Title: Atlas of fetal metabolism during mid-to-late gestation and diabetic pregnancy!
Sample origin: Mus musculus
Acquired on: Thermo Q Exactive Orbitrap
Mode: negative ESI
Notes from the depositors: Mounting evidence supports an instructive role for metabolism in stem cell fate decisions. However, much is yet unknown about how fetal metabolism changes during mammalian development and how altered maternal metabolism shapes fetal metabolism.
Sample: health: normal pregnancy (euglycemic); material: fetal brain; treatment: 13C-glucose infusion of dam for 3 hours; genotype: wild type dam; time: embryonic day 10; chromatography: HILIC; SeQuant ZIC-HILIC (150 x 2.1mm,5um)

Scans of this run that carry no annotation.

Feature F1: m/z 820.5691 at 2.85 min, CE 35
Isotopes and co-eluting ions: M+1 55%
{78.9576, 22};{124.9995, 45};{152.9949, 7};{163.0153, 7};{179.0097, 9};{195.1383, 2};{253.2161, 5};{255.2323, 100};{256.2347, 3};{257.2398, 3}
{279.2322, 4};{281.2479, 80};{610.7258, 2}

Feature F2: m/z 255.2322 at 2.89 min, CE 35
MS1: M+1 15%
{166.0539, 1};{255.2321, 100}

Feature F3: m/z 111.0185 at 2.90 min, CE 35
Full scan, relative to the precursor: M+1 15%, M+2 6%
{50.5158, 2};{59.1637, 2};{65.8512, 2};{66.6074, 2};{67.0176, 5};{87.6748, 2};{111.0186, 100}

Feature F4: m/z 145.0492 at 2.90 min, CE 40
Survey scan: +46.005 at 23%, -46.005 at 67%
{56.8949, 41};{57.0331, 60};{59.0126, 72};{71.0124, 50};{71.0488, 100};{72.9920, 55};{81.9727, 43};{85.0277, 53};{87.0072, 65};{89.0233, 65}

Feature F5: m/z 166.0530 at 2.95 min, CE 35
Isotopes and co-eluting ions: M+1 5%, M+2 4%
{68.9941, 14};{71.0122, 8};{81.9517, 100};{82.9593, 11};{96.0442, 11};{96.9579, 9};{124.0746, 12};{125.0950, 8};{150.9874, 39}

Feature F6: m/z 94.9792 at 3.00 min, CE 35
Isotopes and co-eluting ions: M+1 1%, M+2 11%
{76.9686, 100};{94.9791, 72}

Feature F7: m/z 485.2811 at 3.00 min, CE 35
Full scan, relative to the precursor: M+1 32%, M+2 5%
{53.9186, 1};{53.9215, 5};{469.2517, 1};{485.2813, 100}

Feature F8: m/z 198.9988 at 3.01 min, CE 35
{58.9925, 22};{68.9943, 27};{97.9994, 10};{111.0799, 4};{116.9329, 4};{128.9954, 100};{135.0433, 2};{146.9861, 12};{155.0701, 3};{155.1065, 3}
{181.1334, 56}

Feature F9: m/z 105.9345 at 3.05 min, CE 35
{59.9950, 2};{103.9187, 2};{105.9344, 100}

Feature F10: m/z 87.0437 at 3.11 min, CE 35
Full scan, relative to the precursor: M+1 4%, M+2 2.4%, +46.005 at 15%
{77.9600, 1};{87.0437, 100}

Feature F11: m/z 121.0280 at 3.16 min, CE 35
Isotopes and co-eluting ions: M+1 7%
{57.0019, 1};{93.0331, 5};{108.0201, 2};{121.0280, 100}

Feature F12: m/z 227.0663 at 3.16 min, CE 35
{94.0282, 3};{111.0186, 100};{111.0506, 2};{183.1376, 2};{184.0605, 2}

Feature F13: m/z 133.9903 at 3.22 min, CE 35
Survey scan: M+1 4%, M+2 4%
{79.9559, 3};{80.9637, 100};{90.9699, 6};{107.0348, 4};{133.9902, 26}

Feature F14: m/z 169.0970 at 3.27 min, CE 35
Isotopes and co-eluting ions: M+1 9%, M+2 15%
{52.0042, 3};{71.0123, 11};{77.0586, 4};{96.9586, 5};{105.9884, 4};{125.0595, 4};{125.0957, 12};{150.9879, 14};{151.9974, 5};{160.9294, 4}
{169.0970, 100}

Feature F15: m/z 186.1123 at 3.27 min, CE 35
{66.0336, 5};{68.0492, 8};{74.0240, 3};{87.0437, 31};{97.0645, 7};{108.1352, 3};{112.0395, 15};{115.9605, 7};{125.0957, 100};{137.9393, 3}
{142.1230, 4};{143.0704, 6};{143.1186, 4};{168.1021, 4};{186.1124, 75}

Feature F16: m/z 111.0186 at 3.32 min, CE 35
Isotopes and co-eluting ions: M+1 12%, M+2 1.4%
{67.0174, 1};{83.0123, 1};{85.0857, 1};{111.0186, 100}

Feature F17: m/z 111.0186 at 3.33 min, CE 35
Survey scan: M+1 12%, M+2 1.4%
{65.2867, 5};{65.5094, 5};{68.9943, 100};{69.0332, 12};{69.6548, 5};{73.6158, 5};{75.1951, 5};{94.8434, 5}

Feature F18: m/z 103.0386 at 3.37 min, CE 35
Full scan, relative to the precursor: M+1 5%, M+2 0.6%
{57.0332, 50};{59.0125, 6};{59.0238, 1};{60.0077, 13};{85.0280, 2};{101.0231, 2};{103.0386, 100}

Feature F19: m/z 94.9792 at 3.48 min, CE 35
{76.9686, 100};{94.9791, 70}

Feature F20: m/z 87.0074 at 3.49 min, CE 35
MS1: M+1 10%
{56.0739, 2};{59.0124, 9};{59.9838, 2};{68.9539, 2};{87.0073, 100}

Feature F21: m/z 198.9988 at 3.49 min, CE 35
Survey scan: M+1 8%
{58.9925, 22};{68.9943, 27};{128.9552, 2};{128.9954, 100};{146.9860, 17};{181.1334, 18}

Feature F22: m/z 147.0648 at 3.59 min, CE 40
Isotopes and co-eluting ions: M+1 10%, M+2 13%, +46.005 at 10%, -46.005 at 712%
{52.0648, 15};{59.0125, 100};{72.9913, 18};{85.0280, 21};{101.0595, 21};{147.0652, 45}

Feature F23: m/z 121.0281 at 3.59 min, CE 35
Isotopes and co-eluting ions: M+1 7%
{58.0202, 1};{59.9015, 1};{79.9558, 1};{93.0332, 9};{121.0281, 100}

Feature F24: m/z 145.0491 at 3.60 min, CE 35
{59.0124, 100};{87.0071, 58};{101.0597, 24};{102.0546, 38}

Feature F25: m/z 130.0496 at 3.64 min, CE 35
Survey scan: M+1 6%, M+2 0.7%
{88.0166, 2};{88.0390, 100};{89.0423, 2};{130.0496, 12}

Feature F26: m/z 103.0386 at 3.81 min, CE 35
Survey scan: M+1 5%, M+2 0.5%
{57.0332, 7};{59.0124, 100};{60.0077, 6};{103.0386, 34}

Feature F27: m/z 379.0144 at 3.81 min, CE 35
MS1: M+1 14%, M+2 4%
{59.0124, 28};{71.0124, 21};{72.9916, 4};{84.9545, 2};{88.0391, 5};{89.0006, 4};{89.0230, 100};{117.0179, 46};{135.0285, 4};{160.0599, 4}
{166.0172, 3};{166.0532, 6};{167.0557, 2};{168.0228, 2};{263.9126, 2}

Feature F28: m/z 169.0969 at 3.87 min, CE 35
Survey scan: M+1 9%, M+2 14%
{58.0287, 3};{71.0124, 8};{81.9516, 5};{125.0956, 12};{137.1495, 4};{140.0701, 4};{169.0969, 100}

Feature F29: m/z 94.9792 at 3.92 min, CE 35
{76.9686, 100};{94.9791, 64}

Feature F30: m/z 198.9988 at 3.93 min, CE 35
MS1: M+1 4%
{58.9924, 24};{68.9943, 27};{124.0059, 4};{128.9526, 2};{128.9954, 100};{130.9908, 2};{146.9863, 15};{153.0046, 3};{155.1068, 2};{180.9423, 2}
{181.1332, 6}

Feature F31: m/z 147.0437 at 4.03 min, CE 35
{57.0333, 15};{59.0124, 100};{70.0286, 26};{76.8750, 15};{85.0283, 34};{87.0075, 41};{120.0653, 45};{129.0182, 26};{147.0448, 36}

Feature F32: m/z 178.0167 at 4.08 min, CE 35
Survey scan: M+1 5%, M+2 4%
{60.9915, 2};{68.0127, 1};{70.0284, 12};{78.9575, 1};{79.9559, 10};{80.9637, 25};{94.9792, 2};{96.0436, 1};{100.0389, 1};{100.1153, 1}
{106.9793, 11};{114.0546, 2};{121.9902, 2};{126.0754, 1};{133.9903, 2};{149.0000, 3};{150.0217, 14};{178.0166, 100}

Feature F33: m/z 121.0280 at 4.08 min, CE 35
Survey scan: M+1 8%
{59.4258, 2};{85.4338, 3};{88.1457, 3};{93.0331, 15};{121.0281, 100}

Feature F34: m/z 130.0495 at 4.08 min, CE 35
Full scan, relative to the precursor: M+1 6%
{58.0284, 7};{87.0436, 4};{88.0390, 100};{89.0425, 2};{130.0495, 12}

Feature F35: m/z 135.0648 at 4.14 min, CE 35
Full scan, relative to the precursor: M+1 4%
{55.0175, 6};{69.0331, 9};{71.0124, 7};{85.0281, 16};{87.0214, 2};{87.0437, 100};{88.0470, 3};{90.9699, 5};{94.9791, 3};{103.0386, 3}
{109.9406, 21};{135.0648, 13}

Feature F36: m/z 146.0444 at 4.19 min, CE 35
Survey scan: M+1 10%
{57.0330, 12};{58.0285, 15};{59.0124, 30};{71.0123, 9};{74.0233, 34};{84.0439, 11};{85.0279, 19};{87.0072, 17};{102.0546, 100};{102.9849, 10}
{119.9682, 8};{146.0443, 95}

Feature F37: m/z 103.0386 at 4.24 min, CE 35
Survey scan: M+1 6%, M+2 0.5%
{57.0331, 4};{59.0124, 100};{60.0077, 4};{73.0281, 66};{103.0386, 34}

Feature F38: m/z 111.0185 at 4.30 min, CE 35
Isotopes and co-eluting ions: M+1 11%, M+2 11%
{53.6314, 6};{68.9943, 100};{75.7488, 7};{78.9926, 7};{80.9552, 6};{109.4788, 7}

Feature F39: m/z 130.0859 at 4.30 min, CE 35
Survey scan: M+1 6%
{58.0284, 1};{87.0439, 1};{88.0390, 8};{130.0859, 100}

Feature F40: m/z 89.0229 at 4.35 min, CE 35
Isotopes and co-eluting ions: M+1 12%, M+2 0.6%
{71.0122, 3};{87.0074, 2};{89.0230, 100}

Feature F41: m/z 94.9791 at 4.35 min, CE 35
{76.9686, 100};{94.9791, 61}

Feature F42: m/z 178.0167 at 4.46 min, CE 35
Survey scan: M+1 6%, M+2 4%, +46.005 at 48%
{53.9896, 1};{60.9915, 4};{61.9136, 1};{64.9550, 1};{70.0284, 12};{79.9558, 11};{80.9637, 28};{90.9218, 1};{94.9792, 2};{106.9793, 10}
{114.0545, 1};{121.9901, 4};{149.0000, 2};{150.0218, 15};{160.8038, 1};{178.0166, 100}

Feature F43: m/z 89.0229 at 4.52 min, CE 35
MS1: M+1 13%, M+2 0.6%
{56.9428, 11};{58.0047, 21};{59.0125, 100};{61.9597, 11};{72.9916, 14};{73.0192, 93};{74.0225, 70};{74.9894, 92};{89.0232, 16}

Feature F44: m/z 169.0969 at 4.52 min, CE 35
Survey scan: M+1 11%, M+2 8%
{68.0127, 2};{71.0124, 8};{99.0439, 2};{125.0593, 2};{125.0957, 8};{126.0909, 2};{130.0858, 19};{140.0699, 3};{169.0970, 100}

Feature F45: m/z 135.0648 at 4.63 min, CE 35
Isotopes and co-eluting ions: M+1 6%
{55.0177, 9};{63.9612, 5};{69.0332, 10};{71.0126, 7};{73.0281, 2};{76.9690, 2};{79.9559, 3};{85.0281, 18};{87.0437, 100};{88.0472, 3}
{90.9697, 10};{92.0243, 4};{94.9791, 11};{103.0389, 2};{109.9406, 40};{135.0645, 12}

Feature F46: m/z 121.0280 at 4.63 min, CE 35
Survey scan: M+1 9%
{60.0910, 3};{75.1007, 4};{81.8798, 4};{85.8698, 3};{88.0280, 4};{93.0332, 19};{121.0282, 100}

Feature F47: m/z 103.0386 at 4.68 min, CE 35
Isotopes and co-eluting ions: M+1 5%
{57.0332, 9};{59.0124, 27};{59.0237, 59};{60.0077, 11};{73.0280, 100};{103.0386, 24}

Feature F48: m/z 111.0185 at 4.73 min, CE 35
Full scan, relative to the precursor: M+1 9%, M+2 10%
{50.6416, 7};{51.7328, 6};{83.0125, 16};{89.3003, 7};{111.0186, 100}

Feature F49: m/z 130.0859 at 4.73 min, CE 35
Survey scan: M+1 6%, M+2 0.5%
{84.0802, 1};{130.0859, 100}

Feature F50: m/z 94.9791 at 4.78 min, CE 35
{76.9686, 100};{94.9791, 58}

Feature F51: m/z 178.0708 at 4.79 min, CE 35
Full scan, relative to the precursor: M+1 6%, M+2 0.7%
{60.9917, 100};{61.9869, 3};{116.0703, 7}

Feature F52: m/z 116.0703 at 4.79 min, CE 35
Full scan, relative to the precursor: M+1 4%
{58.0047, 2};{59.0124, 14};{59.9839, 100};{60.9917, 24};{71.0124, 6};{71.0487, 3};{72.0439, 9};{72.9681, 9};{73.0280, 25};{74.0233, 76}
{86.0231, 14};{89.0236, 3};{116.0702, 39}

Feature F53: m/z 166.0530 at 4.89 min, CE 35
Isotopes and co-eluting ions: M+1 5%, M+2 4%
{68.9943, 6};{79.9559, 35};{80.9638, 3};{166.0530, 100}

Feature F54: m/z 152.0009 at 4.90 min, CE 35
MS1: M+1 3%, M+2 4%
{74.0231, 1};{79.9559, 16};{80.9638, 6};{81.0444, 1};{88.0388, 2};{106.9793, 18};{122.0359, 1};{133.1575, 1};{152.0010, 100}

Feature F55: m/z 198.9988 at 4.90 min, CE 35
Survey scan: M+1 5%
{58.9925, 21};{68.9943, 23};{70.0283, 5};{128.9955, 100};{146.9861, 15};{180.9426, 3};{181.1334, 3}

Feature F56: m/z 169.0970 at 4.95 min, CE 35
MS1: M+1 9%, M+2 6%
{71.0124, 6};{121.0828, 3};{125.0960, 9};{130.0862, 4};{140.0697, 3};{169.0970, 100}

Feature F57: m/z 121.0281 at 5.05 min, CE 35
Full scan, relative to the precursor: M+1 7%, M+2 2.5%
{56.9241, 4};{79.9562, 5};{93.0330, 21};{94.9914, 10};{121.0281, 100}

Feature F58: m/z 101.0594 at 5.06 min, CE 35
{56.9206, 2};{56.9944, 100};{57.0330, 2};{60.9917, 60};{61.9870, 13};{73.0280, 6};{99.0413, 6};{101.0593, 91}

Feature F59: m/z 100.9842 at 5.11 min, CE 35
{56.9944, 100};{57.0333, 2};{60.9917, 58};{61.9868, 3};{99.0413, 5}

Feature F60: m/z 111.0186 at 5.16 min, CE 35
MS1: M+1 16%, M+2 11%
{64.0878, 9};{71.4314, 7};{83.0124, 33};{111.0184, 100}

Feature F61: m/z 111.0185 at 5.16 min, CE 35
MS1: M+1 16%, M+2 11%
{59.0346, 7};{68.9944, 100};{71.0561, 7};{88.0176, 7}

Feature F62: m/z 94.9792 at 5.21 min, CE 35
{76.9686, 100};{94.9792, 55}

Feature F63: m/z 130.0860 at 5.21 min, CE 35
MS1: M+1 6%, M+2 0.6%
{57.0332, 1};{58.0281, 1};{59.0123, 1};{68.0206, 1};{86.0598, 3};{87.0438, 2};{112.0390, 1};{130.0859, 100}

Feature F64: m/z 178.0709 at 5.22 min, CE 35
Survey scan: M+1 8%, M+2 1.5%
{60.9917, 100};{116.0704, 7}

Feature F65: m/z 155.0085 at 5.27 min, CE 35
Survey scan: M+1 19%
{59.0196, 11};{70.0283, 12};{90.9697, 43};{95.0479, 13};{112.0216, 19};{113.0261, 21};{113.0341, 68};{113.0593, 100};{113.0960, 14}

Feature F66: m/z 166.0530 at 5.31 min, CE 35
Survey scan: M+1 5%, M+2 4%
{68.9943, 8};{79.9559, 34};{80.9637, 4};{166.0530, 100}

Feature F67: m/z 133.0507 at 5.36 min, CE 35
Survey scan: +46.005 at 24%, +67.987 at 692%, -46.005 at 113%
{123.0969, 6};{133.0506, 100}

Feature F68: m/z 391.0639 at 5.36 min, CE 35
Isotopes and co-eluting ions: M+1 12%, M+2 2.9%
{57.0332, 5};{62.9627, 17};{80.9731, 3};{85.0281, 9};{129.0179, 65};{191.0185, 9};{199.0366, 100}

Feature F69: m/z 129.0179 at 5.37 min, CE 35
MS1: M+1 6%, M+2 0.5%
{55.0176, 4};{57.0332, 51};{58.9925, 60};{59.0127, 2};{67.0175, 100};{67.9924, 2};{68.0209, 3};{68.9944, 62};{71.0125, 3};{73.0278, 3}
{83.0126, 4};{85.0281, 26};{86.0599, 4};{129.0179, 15}

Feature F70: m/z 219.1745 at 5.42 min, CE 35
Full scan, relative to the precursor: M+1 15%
{219.0905, 1};{219.1747, 100};{219.2102, 1};{219.2505, 1};{219.2724, 1}

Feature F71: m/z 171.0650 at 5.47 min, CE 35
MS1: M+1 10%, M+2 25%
{58.0284, 8};{69.9532, 3};{70.0283, 4};{71.0124, 6};{78.9577, 4};{87.0828, 3};{96.0076, 7};{111.0074, 5};{111.0552, 6};{111.0802, 5}
{112.9864, 5};{114.0184, 6};{129.0908, 10};{154.9462, 100};{155.0453, 20};{155.9453, 11}

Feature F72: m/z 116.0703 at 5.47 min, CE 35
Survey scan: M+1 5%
{59.0124, 1};{60.9916, 2};{72.9684, 1};{73.0280, 1};{74.0235, 1};{99.9243, 1};{116.0704, 100}

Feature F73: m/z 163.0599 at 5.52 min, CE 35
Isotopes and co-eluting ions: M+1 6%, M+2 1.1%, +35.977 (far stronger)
{57.0332, 4};{59.0124, 6};{71.0124, 31};{73.0282, 8};{83.0123, 11};{85.0281, 17};{89.0230, 6};{96.9648, 3};{97.0283, 4};{101.0229, 100}
{102.0262, 3};{113.0230, 34};{131.0334, 11};{147.0435, 3};{163.0600, 58}

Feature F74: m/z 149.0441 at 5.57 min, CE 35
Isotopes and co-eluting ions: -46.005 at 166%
{53.5162, 39};{54.0848, 45};{63.4581, 44};{77.2808, 46};{94.5129, 51};{108.0192, 100}
